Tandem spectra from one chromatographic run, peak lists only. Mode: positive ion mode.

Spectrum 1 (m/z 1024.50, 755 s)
504.274 26
542.228 24
1003.200 21
1003.598 34
1003.701 51
1003.828 100
1004.022 29
1004.647 19
1005.155 52
1005.299 86
1006.152 21
1006.538 24
1006.746 29
1006.871 39
1007.527 54
1007.787 23
1008.243 22
1008.543 32
1009.564 46
1011.012 31
1011.105 20
1014.880 20

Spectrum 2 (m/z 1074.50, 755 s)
504.275 100
863.996 60
1045.684 48
1050.549 56
1055.044 54
1055.608 48
1058.097 50
1061.579 80
1062.260 50
1062.916 64
1069.932 46

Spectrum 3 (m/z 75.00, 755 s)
50.013 4
53.001 14
53.038 6
56.049 5
57.032 5
58.883 5
59.050 100
60.055 6
60.080 4
61.029 9
69.044 14
70.044 3
72.081 7

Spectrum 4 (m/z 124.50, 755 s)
55.055 9
58.066 37
59.050 40
59.073 12
65.042 17
72.081 11
73.066 16
77.039 13
79.055 9
80.052 10
84.959 8
86.058 9
91.057 13
92.053 9
93.032 9
100.076 8
105.072 11
107.075 8
114.092 16
118.088 100
119.091 8
121.030 28

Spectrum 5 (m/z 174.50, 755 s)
59.047 27
73.065 32
77.038 22
84.959 34
91.053 56
92.033 22
93.067 45
105.069 38
107.049 36
107.085 27
127.055 25
131.081 32
135.043 36
135.100 35
149.025 100
151.034 23
155.098 31
157.096 24
159.070 31
162.114 22
163.041 36
169.084 25

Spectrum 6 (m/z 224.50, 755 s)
69.070 21
81.068 19
91.053 21
93.068 33
95.085 29
129.069 21
131.093 22
140.999 21
145.097 17
149.023 74
155.076 18
159.063 30
165.056 18
173.082 20
181.086 58
197.155 29
205.158 100
206.162 21
207.158 20
208.168 23
219.175 29
220.184 28

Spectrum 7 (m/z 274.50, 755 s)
57.068 3
121.027 4
149.022 100
150.024 15
151.028 2
161.096 2
203.147 2
205.084 5
219.172 25
220.175 4
252.152 3
255.104 2

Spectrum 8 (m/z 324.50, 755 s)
85.029 8
112.894 7
197.927 8
213.104 8
229.097 8
243.113 7
251.115 7
255.108 8
268.137 8
269.126 12
293.178 10
296.137 25
297.119 14
299.139 38
300.144 12
301.132 10
313.149 8
314.152 31
314.234 26
315.135 100
316.136 16
320.291 7

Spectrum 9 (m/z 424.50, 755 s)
158.079 4
175.133 4
185.129 4
209.134 6
213.164 4
227.143 5
227.177 3
241.197 4
243.171 3
295.245 4
319.240 19
320.244 3
321.253 4
337.253 44
338.258 8
339.262 3
409.178 4
410.154 4
412.286 100
413.288 33
414.298 23
415.302 7

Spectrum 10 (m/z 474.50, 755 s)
209.130 6
213.163 5
227.143 6
319.242 16
320.243 4
337.253 35
338.255 12
341.018 4
412.286 100
413.290 36
414.295 9
429.089 4
430.297 55
431.303 17
432.303 4
448.310 27
449.309 11
463.268 5
464.281 6
466.320 53
467.325 19
468.328 5

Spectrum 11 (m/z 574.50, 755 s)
299.146 47
517.245 50
520.308 63
526.250 63
551.321 85
553.259 72
556.314 49
557.234 65
558.210 49
558.323 90
559.156 100
559.271 42
560.241 76
563.339 41
564.320 41
565.331 74
566.134 43
566.250 43
567.331 68
569.144 48
569.289 79
571.194 40

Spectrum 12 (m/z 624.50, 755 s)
221.087 26
299.142 89
341.108 24
355.071 81
356.073 18
357.070 18
381.316 25
399.329 26
526.255 21
542.233 73
543.242 36
544.232 20
601.259 27
610.184 100
611.188 43
612.184 57
613.190 23
614.195 21
616.166 49
617.172 44
618.407 18
619.244 21

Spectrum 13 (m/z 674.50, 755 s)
299.141 60
315.117 51
333.109 40
429.168 55
430.172 22
443.148 23
511.196 26
529.214 46
530.210 18
542.230 49
629.228 22
631.240 17
649.260 23
657.349 18
664.372 26
665.248 42
666.238 19
667.345 100
668.348 22
669.232 74
670.240 21
671.233 19

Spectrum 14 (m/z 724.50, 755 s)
120.080 10
129.103 8
159.091 8
481.096 12
499.113 76
500.118 21
542.223 13
669.201 17
701.226 18
701.382 7
702.237 9
702.385 11
703.205 100
704.206 44
705.211 23
705.311 12
706.203 7
707.186 11
719.232 77
719.354 7
720.234 40
721.230 19

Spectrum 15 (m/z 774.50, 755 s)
70.064 51
86.095 58
120.081 100
129.103 67
130.061 31
159.092 95
217.087 34
240.132 31
504.277 65
542.234 71
719.888 36
755.430 35
756.402 33
758.230 72
760.911 40
761.029 34
761.211 49
762.398 34
763.411 83
763.907 31
769.213 41
771.400 34

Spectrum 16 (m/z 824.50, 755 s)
70.066 36
86.098 68
120.082 100
129.103 89
159.093 100
217.082 45
504.276 89
542.227 45
762.906 62
763.399 37
803.276 61
804.363 46
804.456 55
804.582 49
805.640 41
807.342 43
809.461 38
813.435 59
814.442 39
818.438 35
821.424 52
822.456 43

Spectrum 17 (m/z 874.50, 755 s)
86.097 40
120.081 54
129.103 53
159.093 72
504.275 42
762.907 44
763.410 65
851.806 100
852.959 67
853.047 45
853.112 41
853.182 88
854.022 38
854.217 38
854.394 45
855.786 43
856.856 37
857.423 58
859.469 44
863.997 47
866.452 37
867.439 39

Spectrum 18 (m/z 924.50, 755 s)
120.081 14
129.103 17
466.319 22
762.906 15
906.110 18
906.703 69
906.842 37
906.995 18
908.041 100
908.504 17
908.878 24
909.182 26
909.326 32
909.437 24
912.083 16
912.171 16
912.871 14
913.132 15
913.478 20
913.869 17
914.492 19
919.484 15

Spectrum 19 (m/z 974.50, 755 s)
504.275 68
505.275 21
953.622 14
965.627 22
968.992 16
969.092 30
969.278 79
969.424 18
969.571 77
969.901 14
970.189 18
970.413 18
970.599 100
970.691 31
970.765 31
971.278 15
971.597 27
971.869 18
971.990 34
972.086 33
972.595 12
974.494 25

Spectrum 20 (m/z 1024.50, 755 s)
504.279 23
1003.572 35
1003.714 42
1003.856 66
1004.021 17
1004.156 17
1004.631 27
1005.137 46
1005.282 100
1005.506 25
1005.747 18
1006.122 17
1006.529 25
1006.713 43
1006.791 17
1006.997 17
1007.548 26
1008.260 28
1008.542 23
1009.542 38
1010.975 37
1011.099 21

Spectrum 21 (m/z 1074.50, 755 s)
504.280 78
1050.125 57
1051.376 59
1052.325 72
1054.340 57
1062.253 78
1062.586 100
1063.144 56
1063.501 55
1072.230 58

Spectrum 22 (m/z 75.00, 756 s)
51.023 3
53.003 4
53.040 4
57.055 3
58.065 5
59.049 100
61.028 8
61.042 5
69.044 11
70.067 22
72.079 4
73.067 3

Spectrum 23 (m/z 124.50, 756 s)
55.054 6
58.065 24
59.048 36
59.069 12
60.047 7
61.029 7
65.037 17
67.052 12
72.080 18
73.064 31
84.958 10
91.052 9
93.059 10
100.074 9
108.080 10
109.073 8
111.047 7
114.092 10
118.085 100
119.086 8
121.028 26
122.094 10

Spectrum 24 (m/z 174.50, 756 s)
55.054 23
59.049 21
73.065 31
77.041 31
81.071 28
84.960 47
91.056 28
93.071 48
107.084 24
112.897 23
117.067 36
130.062 21
135.046 39
141.072 29
149.023 100
155.093 21
157.088 23
158.094 22
163.041 40
163.128 28
169.082 22
170.100 34

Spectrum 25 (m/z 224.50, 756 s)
81.069 17
93.069 15
95.084 17
129.070 15
131.084 19
140.999 16
145.098 19
149.024 66
159.066 32
161.131 19
165.057 15
173.076 18
177.124 26
180.172 17
181.085 88
187.116 16
205.158 100
208.172 17
209.159 18
217.108 36
219.171 31
220.182 33

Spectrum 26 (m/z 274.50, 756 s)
57.069 2
121.030 4
147.115 2
149.024 100
150.028 10
161.098 2
181.090 2
201.049 3
203.146 3
205.087 6
219.176 22
220.181 3
255.118 3

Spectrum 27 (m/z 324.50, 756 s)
112.895 5
227.117 5
229.099 7
239.121 5
243.112 6
269.128 10
287.141 8
293.176 7
296.143 8
297.132 12
298.135 5
299.140 29
300.144 11
305.118 5
314.152 17
314.234 19
315.137 100
316.139 26
316.238 6
317.132 9
320.301 8
321.133 5

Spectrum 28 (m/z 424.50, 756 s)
149.021 6
171.119 4
175.136 6
185.125 6
199.145 5
209.132 8
213.164 6
227.156 9
243.175 4
319.239 18
337.251 39
338.254 11
339.265 5
354.275 5
401.106 5
405.270 6
411.190 5
412.285 100
413.213 4
413.288 38
414.296 19
415.302 6

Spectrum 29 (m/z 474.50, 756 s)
209.135 5
227.146 6
319.245 16
320.247 5
337.254 39
338.260 11
339.269 5
341.023 6
412.287 100
413.291 39
414.292 8
430.298 58
431.303 17
445.123 5
448.308 27
449.309 10
463.268 8
464.285 16
465.284 7
466.319 43
467.323 15
468.324 4

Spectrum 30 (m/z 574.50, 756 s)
526.254 66
542.229 57
551.262 51
551.332 53
553.235 87
553.317 52
554.303 62
555.357 48
557.250 56
558.301 85
559.158 62
559.194 60
559.294 83
560.248 100
561.246 58
563.336 46
565.346 56
567.307 67
569.138 48
569.255 81
569.373 71
572.364 58

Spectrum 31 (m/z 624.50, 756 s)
221.088 31
281.053 21
299.144 86
300.149 24
341.108 21
355.074 94
356.071 29
357.068 24
381.318 23
399.329 28
417.342 18
542.233 93
543.243 17
544.233 25
610.192 83
611.194 100
612.196 47
613.189 29
615.276 18
616.171 25
619.286 22
620.221 18

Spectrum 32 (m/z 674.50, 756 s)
299.138 82
315.100 36
315.131 32
333.107 51
429.087 22
429.166 100
430.168 25
443.146 35
511.200 35
529.206 79
530.205 34
542.232 62
629.220 26
647.232 26
649.253 28
651.358 27
664.357 25
665.245 79
667.345 59
668.355 23
669.225 83
671.218 30

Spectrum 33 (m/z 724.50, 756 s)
120.080 7
129.103 6
159.092 9
481.102 7
499.114 60
500.119 18
501.125 8
542.240 7
576.227 6
669.201 13
685.200 7
701.228 16
702.242 9
703.206 100
704.206 41
705.207 20
706.225 6
707.199 7
717.233 9
719.243 77
720.244 29
721.224 16

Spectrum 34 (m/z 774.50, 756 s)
70.066 45
86.097 56
120.082 100
129.103 92
159.094 97
245.079 32
504.281 41
542.233 60
719.393 41
758.237 47
759.228 42
759.435 33
761.440 42
762.301 44
762.902 54
763.128 48
763.404 66
763.907 36
764.424 56
765.210 36
765.425 37
772.912 56

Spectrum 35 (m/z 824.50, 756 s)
70.066 42
86.096 56
120.081 93
129.103 72
159.093 100
504.277 53
542.230 40
719.901 40
762.905 47
763.403 63
763.916 46
791.502 42
801.421 38
803.293 48
803.402 40
804.398 69
805.451 38
807.424 42
807.828 39
812.207 40
815.432 53
821.453 49

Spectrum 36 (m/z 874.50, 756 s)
86.097 47
120.082 69
129.104 62
159.092 61
504.277 46
762.912 50
763.407 59
851.807 39
851.893 58
851.979 47
852.863 45
852.983 44
853.159 89
853.315 68
854.155 47
854.443 51
855.495 100
856.740 45
858.146 64
860.152 43
862.439 44
864.010 40

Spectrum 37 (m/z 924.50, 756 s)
129.103 44
466.318 46
504.279 45
906.583 50
906.722 38
906.803 73
906.911 51
907.475 37
907.597 38
908.016 100
908.108 96
908.239 63
908.755 35
909.285 94
909.421 42
912.065 35
912.559 35
913.023 43
913.368 41
913.507 34
914.520 35
915.979 53

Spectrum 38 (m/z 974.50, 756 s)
504.272 75
505.279 23
965.616 20
968.992 32
969.066 33
969.159 98
969.296 86
969.425 20
969.578 53
969.866 22
970.079 21
970.516 89
970.646 100
970.779 28
971.264 29
971.429 25
971.596 31
971.961 29
972.063 45
972.174 33
972.755 26
972.959 23

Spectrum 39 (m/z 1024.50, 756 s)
1003.559 29
1003.731 100
1003.858 45
1003.969 25
1004.594 26
1005.129 64
1005.295 82
1005.402 18
1005.498 37
1005.985 20
1006.168 19
1006.406 18
1006.531 18
1006.662 55
1006.779 27
1006.903 29
1007.488 25
1008.016 23
1008.170 28
1008.350 20
1009.563 33
1011.818 17

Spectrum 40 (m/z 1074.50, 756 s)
1047.350 100
1060.631 88
1062.563 95
1066.910 88
1072.564 89

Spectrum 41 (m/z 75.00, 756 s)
50.021 8
52.027 7
53.001 18
55.052 3
56.048 4
58.074 17
59.048 100
60.050 7
61.028 15
69.043 18
70.065 10
71.952 7

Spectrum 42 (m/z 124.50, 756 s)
55.054 10
58.064 31
59.050 54
59.071 11
65.037 23
67.055 8
70.063 9
72.080 15
73.064 20
77.038 11
79.057 10
91.052 10
100.073 20
106.066 16
107.075 10
113.106 8
115.055 12
118.086 100
120.081 9
121.031 26
121.091 9
122.096 12

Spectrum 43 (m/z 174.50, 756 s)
67.054 32
73.065 23
77.037 17
81.069 18
84.957 21
91.051 27
93.065 29
117.067 23
121.028 18
121.087 25
131.084 27
133.060 40
135.042 35
135.104 24
149.022 100
150.027 22
153.069 24
158.095 30
159.058 20
161.096 22
162.107 19
163.038 51

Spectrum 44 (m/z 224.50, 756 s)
55.053 17
57.069 23
69.068 20
73.064 25
81.070 26
91.053 24
93.068 20
95.086 42
121.026 17
149.021 85
159.064 25
163.146 19
177.052 26
181.086 98
182.089 20
205.159 100
206.164 20
207.166 18
208.169 21
209.127 20
219.174 20
220.181 47

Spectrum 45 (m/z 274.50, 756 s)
121.029 4
149.025 100
150.028 11
203.144 4
205.089 8
219.175 21
220.180 3
221.161 2
239.127 3
270.281 2

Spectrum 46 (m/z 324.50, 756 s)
85.027 6
243.116 6
252.106 4
269.126 6
272.117 4
287.143 8
293.175 5
296.143 7
297.129 8
299.141 28
300.142 9
301.137 4
311.126 5
313.150 5
314.152 8
314.234 18
315.138 100
315.239 6
316.140 31
317.129 4
319.253 4
320.298 12

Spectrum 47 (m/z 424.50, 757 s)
149.024 6
157.101 6
158.079 7
171.124 7
175.135 6
199.144 7
209.131 10
211.150 7
213.162 9
227.142 10
239.179 6
319.238 22
320.240 10
337.252 41
338.251 17
354.274 8
411.169 7
412.284 100
413.289 31
414.302 21
415.271 9
416.318 6

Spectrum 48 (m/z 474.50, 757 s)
209.134 9
213.164 6
227.145 8
319.245 15
320.246 5
337.254 37
338.258 12
339.266 5
341.020 6
412.286 100
413.289 44
414.293 10
430.296 52
431.296 16
445.116 5
448.305 25
449.308 9
463.266 5
464.283 25
465.283 9
466.314 38
467.319 16

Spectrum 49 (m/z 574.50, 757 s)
504.257 16
517.239 19
526.250 31
542.224 25
546.220 19
554.260 33
555.250 23
557.346 19
558.311 17
559.177 35
559.475 18
560.237 100
560.472 25
561.266 20
562.236 31
564.241 19
565.332 24
567.315 16
569.175 18
569.273 31
570.270 22
571.266 29

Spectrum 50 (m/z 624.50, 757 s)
221.084 15
281.053 15
299.138 69
355.069 69
356.072 27
381.314 15
399.324 20
417.336 21
426.184 14
542.223 47
543.233 19
576.215 17
601.273 15
608.364 15
610.176 100
611.187 62
612.180 51
613.184 14
614.191 17
615.228 18
616.170 18
617.190 15

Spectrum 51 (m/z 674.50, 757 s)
299.136 85
315.124 74
333.104 71
429.167 86
443.143 38
511.198 44
529.203 97
530.204 39
542.225 51
631.242 41
647.244 42
649.248 29
663.269 31
664.378 32
665.243 94
665.334 31
666.234 30
667.345 92
668.345 37
669.219 100
669.360 28
670.233 32

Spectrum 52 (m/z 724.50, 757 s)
86.097 10
120.082 10
159.092 10
481.109 12
482.103 8
499.117 67
500.112 21
501.115 11
576.217 10
669.202 15
670.196 12
701.224 19
702.230 13
703.206 100
704.203 50
705.206 23
705.324 11
706.227 10
719.234 67
720.231 39
721.232 24
722.226 10

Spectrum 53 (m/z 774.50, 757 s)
70.065 46
86.097 67
120.083 100
129.104 86
159.093 89
504.273 61
542.228 69
699.368 54
719.382 59
743.366 49
752.027 50
758.216 65
759.232 72
761.231 63
762.402 46
762.895 87
763.400 67
763.787 46
764.397 54
766.041 48
768.425 45
772.436 51

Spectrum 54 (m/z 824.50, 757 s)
70.065 49
86.097 66
120.082 100
129.103 97
130.063 38
159.093 97
217.083 42
504.276 47
762.897 83
763.406 61
763.902 39
803.254 75
803.440 41
803.901 47
804.350 96
804.504 56
805.514 52
807.424 44
807.857 37
815.427 52
816.441 38
819.441 37

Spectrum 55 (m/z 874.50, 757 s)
86.096 27
120.082 37
129.103 42
159.093 46
217.081 31
762.902 32
763.396 30
851.731 23
851.844 66
851.981 25
852.941 27
853.084 100
853.232 35
854.164 23
854.285 34
854.401 49
854.926 37
855.425 33
859.236 32
863.747 28
864.005 24
867.098 24

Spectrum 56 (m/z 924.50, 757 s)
129.102 19
466.315 18
504.267 21
906.607 20
906.677 40
906.768 57
906.970 30
907.562 29
908.041 100
908.176 34
908.283 24
908.729 18
909.225 25
909.397 57
909.540 32
910.865 23
911.891 26
911.991 21
913.134 23
913.423 20
914.563 23
915.466 20

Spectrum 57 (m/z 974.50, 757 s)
504.269 26
965.609 14
966.614 13
967.651 9
968.525 8
968.643 11
968.969 8
969.236 100
969.459 10
969.578 24
969.989 8
970.130 12
970.365 14
970.447 11
970.604 67
970.756 31
971.170 9
971.596 15
971.850 15
971.995 34
972.156 19
972.498 9

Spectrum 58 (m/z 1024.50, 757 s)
504.272 18
1000.598 19
1003.665 62
1003.805 94
1003.936 30
1004.071 20
1004.762 17
1005.073 44
1005.209 100
1005.347 29
1005.426 24
1005.487 21
1005.678 20
1006.074 29
1006.240 18
1006.600 83
1006.758 27
1008.264 41
1009.559 24
1009.716 33
1010.985 23
1012.452 21

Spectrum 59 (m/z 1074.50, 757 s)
1050.520 82
1052.976 87
1053.112 79
1060.470 93
1061.083 100
1061.545 95
1062.587 86
1063.349 93
1063.520 90

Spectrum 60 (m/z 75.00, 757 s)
50.014 4
51.023 3
52.028 4
53.002 5
53.036 10
55.054 5
56.050 6
57.056 2
59.047 100
60.063 7
60.080 3
61.029 8
61.040 4
65.039 3
69.044 22
70.063 2
72.046 5
72.079 6

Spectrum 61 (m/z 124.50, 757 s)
58.065 26
59.048 51
59.071 11
61.027 11
65.037 13
67.052 8
72.080 21
73.064 51
81.072 10
84.959 10
89.060 13
91.054 10
93.063 12
100.072 8
101.069 9
107.078 10
108.079 16
109.076 8
114.092 21
118.085 100
121.027 20
122.093 18

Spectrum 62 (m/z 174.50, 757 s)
59.051 32
73.066 38
84.960 40
91.054 45
93.071 57
105.070 44
107.086 36
117.069 46
121.102 27
131.087 34
133.103 28
135.046 100
135.097 33
147.109 26
149.022 77
149.120 26
150.132 26
161.099 48
163.041 45
167.104 28
169.074 38
170.096 40

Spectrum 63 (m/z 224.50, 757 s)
57.070 13
69.070 13
93.069 13
95.085 15
135.117 13
139.040 14
145.100 14
149.024 58
159.067 28
161.131 17
163.148 13
165.060 23
177.058 14
180.180 13
181.086 100
205.161 71
206.160 16
208.171 18
217.157 13
219.179 27
220.184 44
222.117 13

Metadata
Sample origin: Homo sapiens
Acquired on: TripleTOF 5600+
Study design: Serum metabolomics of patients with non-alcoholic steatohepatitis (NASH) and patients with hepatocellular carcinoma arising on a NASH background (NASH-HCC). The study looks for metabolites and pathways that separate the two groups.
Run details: material: serum; method: SWATH positive mode; clinical group: NASH with hepatocellular carcinoma
Dataset: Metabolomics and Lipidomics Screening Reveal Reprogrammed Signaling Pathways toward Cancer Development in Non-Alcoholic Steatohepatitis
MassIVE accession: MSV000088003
